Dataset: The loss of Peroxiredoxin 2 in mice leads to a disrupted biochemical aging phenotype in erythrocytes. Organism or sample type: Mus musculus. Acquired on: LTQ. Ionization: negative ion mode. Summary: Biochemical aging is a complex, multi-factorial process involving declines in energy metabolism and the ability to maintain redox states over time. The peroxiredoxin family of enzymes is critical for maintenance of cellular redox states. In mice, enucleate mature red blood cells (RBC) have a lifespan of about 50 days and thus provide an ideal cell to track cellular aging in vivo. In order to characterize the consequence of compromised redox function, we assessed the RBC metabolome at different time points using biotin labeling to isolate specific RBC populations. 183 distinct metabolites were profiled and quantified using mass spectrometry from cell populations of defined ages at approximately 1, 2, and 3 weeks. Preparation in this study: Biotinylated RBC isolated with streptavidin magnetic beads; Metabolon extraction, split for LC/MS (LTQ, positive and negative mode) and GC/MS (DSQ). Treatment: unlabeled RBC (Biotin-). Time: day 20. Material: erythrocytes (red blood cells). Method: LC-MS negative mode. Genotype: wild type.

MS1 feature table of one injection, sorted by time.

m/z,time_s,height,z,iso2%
393.6,343,1.2e4,-,-
890.2,343,8.0e3,-,-
369.4,343,7.8e3,-,-
480.5,343,6.9e3,-,-
465.1,343,6.8e3,-,-
382.4,343,6.0e3,-,-
610.0,343,5.9e3,-,-
234.2,343,5.5e3,-,-
522.5,343,5.1e3,-,-
462.7,343,5.0e3,-,-
260.0,343,4.6e3,-,-
681.9,343,4.3e3,-,-
401.6,344,8.9e3,-,-
412.9,344,8.4e3,-,-
642.2,344,6.8e3,-,-
643.1,344,6.7e3,-,-
653.8,344,5.9e3,-,-
275.2,344,5.7e3,-,-
606.4,344,5.1e3,-,-
235.2,344,4.9e3,-,-
676.7,344,4.5e3,-,-
669.4,344,4.0e3,-,-
597.8,344,3.8e3,-,-
715.5,344,3.5e3,-,-
356.5,344,1.3e4,-,-
354.7,344,1.2e4,-,-
767.5,344,1.1e4,-,-
863.4,344,1.1e4,-,-
443.3,344,5.1e3,-,-
623.5,344,3.1e3,-,-
402.4,344,1.1e4,-,-
779.4,344,7.9e3,1,-
554.4,344,5.7e3,-,-
637.8,344,5.4e3,-,-
302.6,344,5.2e3,-,-
216.2,344,4.5e3,-,-
705.9,344,4.5e3,-,-
775.6,344,4.3e3,-,-
823.2,344,4.0e3,-,-
509.2,344,3.5e3,-,-
604.1,345,1.5e4,1,-
125.1,345,1.2e4,-,-
398.4,345,1.1e4,-,-
294.2,345,8.4e3,-,-
436.5,345,8.3e3,-,-
849.3,345,6.9e3,-,-
264.3,345,6.9e3,-,-
555.6,345,5.0e3,-,-
429.5,345,3.9e3,-,-
247.3,345,3.4e3,-,-
819.7,345,1.2e4,-,-
644.6,345,7.4e3,-,-
385.6,345,7.2e3,-,-
732.5,345,6.3e3,-,-
204.3,345,6.2e3,-,-
607.7,345,5.2e3,-,-
385.1,345,5.2e3,-,-
608.8,345,4.8e3,-,-
520.7,345,4.3e3,-,-
868.2,345,3.6e3,-,-
357.4,346,8.5e3,-,-
606.6,346,5.6e3,-,-
708.7,346,4.9e3,-,-
664.8,346,1.4e4,-,-
716.8,346,1.0e4,-,-
821.1,346,8.9e3,-,-
562.6,346,8.0e3,-,-
273.1,346,7.6e3,-,-
476.7,346,6.9e3,-,-
386.6,346,6.6e3,-,-
563.7,346,6.3e3,-,-
521.5,346,6.1e3,-,-
629.5,346,6.0e3,-,-
464.7,346,5.6e3,-,-
692.8,346,5.3e3,-,-
674.8,346,5.3e3,-,-
703.6,346,5.2e3,-,-
681.1,346,4.8e3,-,-
287.3,346,4.2e3,-,-
426.4,346,3.4e3,-,-
246.2,346,1.3e4,-,-
353.5,346,1.1e4,-,-
497.8,346,1.1e4,-,-
415.2,346,8.5e3,-,-
522.0,346,7.7e3,-,-
784.4,346,7.5e3,1,-
237.2,346,7.0e3,-,-
764.6,346,6.5e3,-,-
428.6,346,6.3e3,-,-
929.8,346,5.8e3,-,-
389.0,346,5.0e3,-,-
322.5,346,5.0e3,-,-
260.2,346,4.6e3,-,-
465.6,346,3.9e3,-,-
399.1,347,1.2e4,-,-
813.5,347,1.1e4,1,-
508.6,347,6.2e3,-,-
413.3,347,6.1e3,-,-
235.2,347,5.7e3,-,-
901.6,347,5.2e3,-,-
